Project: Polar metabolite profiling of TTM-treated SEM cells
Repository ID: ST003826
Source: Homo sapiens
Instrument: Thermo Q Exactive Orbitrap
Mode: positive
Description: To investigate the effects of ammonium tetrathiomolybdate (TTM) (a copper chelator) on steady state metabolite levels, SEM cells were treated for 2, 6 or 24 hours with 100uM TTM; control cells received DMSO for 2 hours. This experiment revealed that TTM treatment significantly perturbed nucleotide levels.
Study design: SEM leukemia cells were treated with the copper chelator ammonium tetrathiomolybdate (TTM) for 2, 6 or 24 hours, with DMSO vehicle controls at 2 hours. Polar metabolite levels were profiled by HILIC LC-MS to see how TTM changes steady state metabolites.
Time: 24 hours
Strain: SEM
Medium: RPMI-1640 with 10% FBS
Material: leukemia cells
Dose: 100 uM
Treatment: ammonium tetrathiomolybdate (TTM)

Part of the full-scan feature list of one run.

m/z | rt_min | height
648.823 | 18.97 | 1.4e5
251.896 | 18.97 | 1.3e5
100.076 | 18.97 | 1.1e5
714.741 | 18.97 | 1.0e5
820.735 | 18.97 | 9.6e4
757.790 | 18.97 | 8.1e4
315.178 | 18.97 | 7.9e4
502.814 | 18.99 | 5.5e5
608.779 | 18.99 | 2.7e5
670.805 | 18.99 | 2.5e5
480.858 | 18.99 | 2.0e5
436.842 | 18.99 | 1.6e5
398.847 | 18.99 | 1.3e5
150.128 | 18.99 | 1.1e5
860.750 | 18.99 | 8.8e4
147.077 | 18.99 | 7.7e4
568.786 | 19.01 | 5.0e5
524.822 | 19.01 | 2.6e5
268.903 | 19.01 | 2.4e5
630.786 | 19.01 | 2.2e5
330.877 | 19.01 | 2.0e5
838.770 | 19.01 | 1.2e5
214.228 | 19.01 | 1.1e5
139.051 | 19.01 | 9.2e4
842.715 | 19.01 | 7.7e4
224.913 | 19.03 | 5.8e5
418.857 | 19.03 | 4.2e5
502.840 | 19.03 | 2.6e5
714.769 | 19.03 | 1.9e5
144.934 | 19.03 | 1.5e5
542.859 | 19.03 | 1.4e5
736.752 | 19.03 | 1.3e5
798.751 | 19.03 | 1.3e5
144.922 | 19.03 | 1.3e5
732.806 | 19.03 | 1.2e5
922.752 | 19.03 | 1.2e5
758.733 | 19.03 | 1.0e5
780.715 | 19.05 | 1.2e5
159.150 | 19.05 | 9.7e4
155.082 | 19.05 | 9.3e4
